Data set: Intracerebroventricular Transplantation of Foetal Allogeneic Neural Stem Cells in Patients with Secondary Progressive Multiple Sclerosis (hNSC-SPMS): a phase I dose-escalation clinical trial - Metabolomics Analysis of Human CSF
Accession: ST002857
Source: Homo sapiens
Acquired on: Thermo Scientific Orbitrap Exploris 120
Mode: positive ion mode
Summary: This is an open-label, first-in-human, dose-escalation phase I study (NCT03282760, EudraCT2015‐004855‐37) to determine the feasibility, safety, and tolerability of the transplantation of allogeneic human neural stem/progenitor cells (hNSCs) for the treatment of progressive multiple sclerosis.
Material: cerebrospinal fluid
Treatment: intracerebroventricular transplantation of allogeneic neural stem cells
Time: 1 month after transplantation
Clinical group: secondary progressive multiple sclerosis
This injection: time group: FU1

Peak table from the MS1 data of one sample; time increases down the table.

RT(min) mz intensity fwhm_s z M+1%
0.72 191.962 1.1e5 3 - -
0.72 277.032 1.1e5 1 - -
0.72 141.959 1.0e5 1 - -
0.72 168.064 9.0e4 2 - -
0.72 135.003 4.7e5 2 - -
0.72 132.987 3.6e5 1 - -
0.72 171.149 1.9e5 68 - -
0.72 172.977 1.7e5 1 - -
0.72 593.158 1.7e5 68 - -
0.72 151.035 1.1e5 2 - -
0.72 301.975 8.8e4 1 - -
0.72 233.982 6.7e4 1 - -
0.72 310.876 4.5e4 2 - -
0.73 265.998 5.6e5 2 - -
0.73 256.821 5.3e5 4 - -
0.73 198.862 3.5e5 4 - -
0.73 426.218 2.6e5 3 - -
0.73 267.995 2.0e5 2 - -
0.73 210.050 9.2e4 1 - -
0.73 242.100 7.1e4 1 - -
0.73 183.086 7.0e4 2 - -
0.73 322.964 5.7e4 2 - -
0.73 303.972 5.3e4 1 - -
0.73 250.996 4.9e4 2 - -
0.73 554.799 4.3e4 2 - -
0.73 230.021 2.8e5 2 - -
0.73 374.735 1.3e5 4 - -
0.73 432.694 1.0e5 4 - -
0.73 312.782 1.0e5 5 - -
0.73 441.189 8.1e4 2 - -
0.73 370.741 7.9e4 4 - -
0.73 205.097 7.2e4 3 - -
0.73 220.118 7.2e4 2 - -
0.73 668.177 6.3e4 65 - -
0.73 479.143 6.0e4 10 - -
0.73 239.149 5.9e4 4 - -
0.73 490.652 5.5e4 4 - -
0.73 187.096 5.5e4 5 - -
0.73 272.795 5.1e4 3 - -
0.73 306.958 4.2e4 2 - -
0.73 319.973 4.2e4 2 - -
0.73 383.204 4.2e4 2 - -
0.73 356.881 3.9e4 2 - -
0.73 488.655 3.9e4 5 - -
0.74 477.146 2.5e5 11 - -
0.74 430.697 7.5e4 5 - -
0.74 260.815 4.7e4 3 - -
0.74 656.226 4.7e4 4 - -
0.74 434.691 4.6e4 4 - -
0.74 498.837 3.9e4 2 - -
0.74 428.699 3.9e4 5 - -
0.74 188.071 5.2e4 4 - -
0.75 185.128 1.4e5 3 - -
0.75 285.242 1.1e5 26 - -
0.75 582.208 8.5e4 4 1 43
0.75 491.162 3.9e4 6 - -
0.75 207.110 3.9e4 2 - -
0.76 405.107 5.2e4 11 - -
0.76 318.773 4.1e4 5 - -
0.77 147.003 9.6e4 2 - -
0.77 204.961 4.6e4 3 - -
0.78 266.776 4.1e4 5 - -
0.78 238.002 4.0e4 4 - -
0.79 258.980 2.7e5 3 1 6
0.79 318.936 4.0e4 4 - -
0.79 316.939 1.1e5 4 - -
0.79 382.693 3.8e4 6 - -
0.80 236.998 6.4e5 4 - -
0.80 208.818 5.1e4 6 - -
0.80 180.951 4.0e4 8 - -
0.80 521.136 6.6e4 67 - -
0.80 324.735 5.5e4 6 - -
0.80 149.940 1.1e5 9 - -
0.80 206.820 5.4e4 6 - -
0.80 90.008 5.1e4 2 - -
0.80 326.732 4.0e4 5 - -
0.80 189.888 3.9e4 6 - -
0.81 99.014 1.5e5 1 - -
0.81 131.930 1.5e5 10 - -
0.81 170.961 5.4e4 6 - -
0.81 151.937 4.2e4 8 - -
0.81 110.522 9.5e4 2 - -
0.82 83.536 8.3e4 7 - -
0.82 94.045 2.0e5 5 - -
0.82 73.532 1.4e5 5 - -
0.82 99.010 9.0e4 4 - -
0.82 212.043 7.3e4 7 - -
0.83 82.537 6.8e5 7 - -
0.83 108.015 9.2e4 6 - -
0.83 83.037 6.8e4 1 - -
0.83 145.990 5.6e4 5 - -
0.83 134.039 5.1e4 5 - -
0.83 92.040 4.0e4 7 - -
0.83 127.979 1.1e5 5 - -
0.83 182.029 5.8e4 5 - -
0.84 105.520 1.2e5 5 - -
0.84 168.982 6.1e4 8 - -
0.84 113.071 4.6e4 26 - -
0.84 133.927 4.4e4 9 - -
0.84 106.520 4.3e4 12 - -
0.84 177.008 4.6e4 5 - -
0.85 143.040 5.4e4 6 - -
0.85 186.009 5.2e4 5 - -
0.85 90.009 1.2e5 6 - -
0.85 140.996 5.3e4 15 - -
0.85 173.978 4.1e4 6 - -
0.86 191.983 4.8e4 6 - -
0.86 126.972 1.4e5 5 - -
0.86 160.964 4.0e4 14 - -
0.87 190.988 1.8e5 5 - -
0.87 214.004 6.7e4 6 - -
0.87 170.982 8.9e4 5 - -
0.87 162.993 5.6e4 5 - -
0.88 142.966 9.3e4 6 - -
0.88 149.956 5.0e4 4 - -
0.88 162.967 4.4e4 14 - -
0.89 184.986 2.3e5 59 - -
0.89 137.988 1.2e5 12 - -
0.89 186.993 1.0e5 6 - -
0.89 169.977 6.4e4 11 - -
0.89 144.957 6.0e4 12 - -
0.89 101.012 4.5e4 4 - -
0.89 183.988 3.9e4 8 - -
0.89 204.123 1.2e5 2 - -
0.89 185.983 1.0e5 53 - -
0.90 173.042 6.2e5 1 - -
0.90 135.003 8.1e4 4 - -
0.90 353.266 7.9e4 17 - -
0.90 281.554 7.7e4 1 - -
0.90 133.050 7.7e4 8 - -
0.90 115.050 6.6e4 4 - -
0.90 560.099 5.3e4 1 - -
0.90 161.970 4.8e4 14 - -
0.90 189.087 4.3e4 1 - -
0.90 508.189 4.1e4 20 - -
0.90 280.553 7.9e4 1 - -
0.90 211.069 6.9e4 2 - -
0.90 279.552 6.7e4 1 - -
0.90 217.003 4.7e4 6 - -
0.91 140.987 1.7e5 4 - -
0.91 230.982 1.4e5 4 - -
0.91 245.027 7.7e4 1 - -
0.91 175.024 7.3e5 1 1 6
0.91 193.034 6.2e5 1 - -
0.91 247.129 6.0e5 1 - -
0.91 262.129 4.5e5 1 - -
0.91 212.008 4.4e5 1 - -
0.91 159.028 4.4e5 1 - -
0.91 157.013 4.2e5 1 - -
0.91 166.053 3.8e5 1 - -
0.91 233.982 3.2e5 2 - -
0.91 139.003 2.7e5 1 - -
0.91 229.155 2.5e5 1 - -
0.91 148.043 1.8e5 2 - -
0.91 166.072 1.4e5 1 - -
0.91 328.983 1.2e5 1 - -
0.91 460.963 1.1e5 2 - -
0.91 224.128 8.8e4 5 - -
0.91 137.524 8.0e4 2 - -
0.91 275.009 6.7e4 2 - -
0.91 251.993 5.9e4 2 - -
0.91 256.103 5.1e4 2 - -
0.91 281.922 4.7e4 3 - -
0.91 643.035 4.6e4 1 - -
0.91 205.987 4.3e4 2 - -
0.92 440.981 6.1e5 1 - -
0.92 236.998 5.1e5 2 1 7
0.92 241.155 3.6e5 1 - -
0.92 409.019 3.4e5 1 - -
0.92 313.064 3.3e5 1 - -
0.92 429.025 3.1e5 1 1 17
0.92 145.513 2.4e5 1 - -
0.92 291.976 2.1e5 1 - -
0.92 393.983 2.1e5 1 - -
0.92 290.978 2.1e5 1 - -
0.92 442.976 2.0e5 1 - -
0.92 291.082 1.8e5 1 - -
0.92 476.322 1.8e5 2 1 18
0.92 205.029 1.7e5 1 - -
0.92 285.985 1.7e5 1 - -
0.92 295.974 1.5e5 1 - -
0.92 291.988 1.5e5 1 - -
0.92 245.077 1.4e5 1 - -
0.92 307.024 1.4e5 1 - -
0.92 157.021 1.1e5 1 - -
0.92 154.518 1.1e5 1 - -
0.92 415.965 9.4e4 1 - -
0.92 123.055 9.4e4 2 - -
0.92 297.971 9.3e4 1 - -
0.92 284.134 9.2e4 2 - -
0.92 125.071 8.6e4 1 - -
0.92 261.009 7.4e4 1 - -
0.92 149.032 7.3e4 1 - -
0.92 306.986 6.9e4 1 - -
0.92 292.959 6.7e4 1 - -
0.92 262.998 6.6e4 2 - -
0.92 305.967 6.5e4 1 - -
0.92 256.030 6.1e4 2 - -
0.92 202.029 5.8e4 2 - -
0.92 136.508 5.3e4 1 - -
0.92 334.966 5.0e4 1 - -
0.92 282.930 4.8e4 1 - -
0.92 151.075 4.8e4 2 - -
0.92 84.044 5.8e5 2 - -
0.92 119.086 4.7e5 62 - -
0.92 250.038 4.5e5 1 - -
0.92 74.060 4.3e5 1 - -
0.92 127.039 4.1e5 68 - -
0.92 372.100 4.1e5 66 - -
0.92 121.065 3.7e5 58 - -
0.92 343.212 3.3e5 68 1 22
0.92 113.035 2.4e5 1 - -
0.92 219.966 2.1e5 2 - -
0.92 152.047 1.7e5 16 - -
0.92 261.145 1.5e5 1 - -
0.92 389.112 1.3e5 67 - -
0.92 341.305 1.2e5 59 1 27
0.92 126.055 1.2e5 56 - -
0.92 281.248 1.0e5 67 - -
0.92 76.039 8.9e4 2 - -
0.92 124.039 8.9e4 60 - -
0.92 201.956 8.1e4 2 - -
0.92 99.044 8.0e4 53 - -
0.92 291.951 7.4e4 2 - -
0.92 195.088 6.3e4 65 - -
0.92 174.034 6.2e4 2 - -
0.92 495.932 5.5e4 1 - -
0.92 257.211 5.1e4 7 - -
0.92 141.091 4.3e4 30 - -
0.92 281.051 4.3e4 53 - -
0.92 109.101 4.1e4 11 - -
0.92 270.214 4.0e4 65 - -
0.93 261.058 4.0e5 4 1 12
0.93 297.082 3.6e5 65 - -
0.93 116.071 2.7e5 2 - -
0.93 184.058 1.5e5 2 - -
0.93 136.076 1.4e5 1 - -
0.93 171.113 1.4e5 2 - -
0.93 108.518 1.0e5 58 - -
0.93 480.157 8.0e4 58 1 37
0.93 240.987 6.8e4 3 - -
0.93 123.044 6.2e4 1 - -
0.93 143.959 6.0e4 12 - -
0.93 260.972 5.2e4 1 - -
0.93 217.034 5.0e4 24 - -
0.93 162.076 2.2e5 2 - -
0.93 114.055 1.4e5 9 - -
0.93 100.014 1.2e5 58 - -
0.93 595.156 5.4e4 57 - -
0.93 133.515 5.3e4 2 - -
0.94 154.047 1.1e5 2 - -
0.94 203.053 1.1e5 5 - -
0.94 360.319 8.0e4 59 - -
0.94 186.009 4.4e4 4 - -
0.94 373.105 3.9e4 28 - -
0.94 110.522 7.1e4 4 - -
0.94 140.068 6.9e4 4 - -
0.94 86.060 4.4e4 4 - -
0.94 181.053 2.7e5 3 - -
0.94 205.064 2.1e5 2 - -
0.95 305.098 6.8e5 5 1 12
0.95 327.080 3.5e5 4 1 10
0.95 148.060 1.5e5 5 - -
0.95 229.032 7.7e4 6 - -
0.95 213.037 4.4e4 4 - -
0.95 373.098 3.0e5 66 - -
0.95 355.070 1.3e5 67 - -
0.95 214.004 6.8e4 9 - -
0.95 191.055 5.8e4 5 - -
0.95 88.004 4.7e4 36 - -
0.95 200.525 4.4e4 5 - -
0.95 189.017 4.1e4 2 - -
0.96 173.977 3.8e4 8 - -
0.96 190.988 1.5e5 8 - -
0.96 224.063 1.3e5 62 - -
0.96 187.126 5.4e4 65 - -
0.97 359.316 3.3e5 61 - -
0.97 341.269 8.6e4 60 - -
0.97 170.982 7.9e4 8 - -
0.97 555.176 7.5e4 61 - -
0.97 83.038 6.8e4 39 - -
0.97 101.012 5.2e4 5 - -
0.97 183.988 3.8e4 3 - -
0.98 110.522 1.0e5 2 - -
0.98 594.158 8.2e4 84 - -
0.98 155.003 5.1e4 4 - -
0.98 269.211 1.9e5 68 - -
0.98 374.097 6.0e4 47 - -
0.98 157.086 4.8e4 46 - -
0.99 466.817 3.9e4 50 - -
0.99 110.522 7.7e4 1 - -
1.00 86.097 7.3e5 8 - -
1.00 120.081 2.9e5 3 - -
1.00 183.988 4.3e4 4 - -
1.01 448.291 2.4e5 29 1 22
1.03 159.113 6.2e4 18 - -
1.04 237.221 8.4e4 61 - -
1.04 154.050 4.7e4 8 - -
1.05 197.985 7.0e4 5 - -
1.05 375.115 5.6e4 2 - -
1.06 132.066 1.1e5 7 - -
1.06 110.522 1.0e5 4 - -
1.06 149.045 9.6e4 55 - -
1.06 87.044 5.6e4 50 - -
1.06 235.206 5.3e4 59 - -
1.06 556.173 4.9e4 61 - -
1.06 203.972 7.2e4 6 - -
1.06 200.000 3.9e4 17 - -
1.07 119.030 4.1e4 11 - -
1.07 244.998 1.2e5 8 - -
1.07 221.982 6.3e4 7 - -
1.07 257.113 4.8e4 5 - -
1.08 282.279 6.3e4 66 - -
1.08 91.006 1.4e5 44 - -
1.08 173.078 5.8e4 6 - -
1.08 88.076 5.0e4 59 - -
1.08 101.012 4.8e4 13 - -
1.09 175.048 7.1e4 5 - -
1.09 271.093 5.9e4 5 - -
1.09 153.066 5.6e5 6 1 9
1.09 183.988 4.1e4 3 - -
1.10 434.141 5.9e4 5 - -
1.10 113.528 5.2e4 32 - -
1.10 168.063 4.3e4 6 - -
1.10 119.528 9.2e4 55 - -
1.11 224.067 5.6e4 64 - -
1.11 90.507 3.6e5 70 - -
1.12 189.962 5.8e4 2 - -
1.12 110.522 1.4e5 4 - -
1.12 129.066 8.6e4 8 - -
1.12 109.515 4.8e4 21 - -
1.12 233.980 5.0e4 6 - -
1.13 100.011 5.6e5 59 - -
1.13 465.127 1.8e5 60 - -
1.13 250.991 5.1e4 7 - -
1.13 250.051 4.2e4 5 - -
1.13 217.957 1.8e5 7 - -
1.13 284.295 4.3e4 65 - -
1.13 230.985 4.1e4 6 - -
1.14 189.962 7.7e4 2 - -
1.14 232.980 7.4e5 7 1 6
1.14 110.522 1.3e5 11 - -
1.14 209.964 9.2e4 5 - -
1.14 71.029 5.4e4 33 - -
1.14 176.032 5.0e4 8 - -
1.14 207.972 4.9e4 6 - -
1.14 467.801 4.3e4 57 - -
1.15 204.027 1.0e5 8 - -
1.15 204.985 9.9e4 7 - -
1.15 120.526 5.2e4 19 - -
1.15 112.520 4.5e4 11 - -
1.15 116.053 2.1e5 8 - -
1.16 91.505 1.4e5 62 - -
1.16 537.150 6.9e4 67 - -
1.16 194.042 5.1e4 8 - -
1.16 183.988 4.8e4 3 - -
1.17 269.248 4.4e4 64 - -
1.19 272.230 8.4e4 67 - -
1.21 183.988 4.0e4 5 - -
1.21 155.003 6.3e4 6 - -
1.22 244.998 6.4e4 7 - -
1.22 112.520 4.3e4 3 - -
1.24 77.999 2.7e5 65 - -
1.24 630.192 5.0e4 62 - -
1.24 101.060 5.3e4 6 - -
1.25 269.138 9.5e4 67 - -
1.26 99.531 1.0e5 60 - -
1.27 184.485 4.7e4 42 - -
1.27 256.235 5.0e4 51 - -
1.28 101.509 1.1e5 52 - -
1.28 241.216 4.8e4 46 - -
1.29 332.288 3.4e5 66 - -
1.29 299.258 2.2e5 68 - -
1.29 303.253 8.6e4 62 - -
1.29 234.947 7.9e4 34 - -
1.29 154.967 5.9e4 53 - -
1.30 369.352 7.8e4 58 - -
1.30 145.035 3.9e4 14 - -
1.30 213.076 6.4e4 66 - -
1.30 176.013 8.4e4 34 - -
1.30 183.988 4.7e4 2 - -
1.31 101.012 4.9e4 9 - -
1.31 611.169 4.0e4 54 - -
1.31 143.040 8.8e4 43 - -
1.32 139.963 5.7e4 56 - -
1.32 299.079 5.2e4 58 - -
1.32 257.247 4.9e4 52 - -
1.33 298.082 7.3e4 59 - -
1.33 110.542 4.8e4 33 - -
1.33 167.055 1.7e5 56 - -
1.33 669.175 4.1e4 61 - -
1.34 99.012 1.4e5 55 - -
1.34 114.074 1.3e5 51 - -
1.34 183.988 4.0e4 2 - -
1.34 70.013 1.5e5 33 - -
1.34 101.096 1.4e5 53 - -
1.34 266.884 4.3e4 22 - -
1.34 187.959 4.0e4 5 - -
1.35 262.092 1.3e5 12 - -
1.35 271.227 4.4e5 68 - -
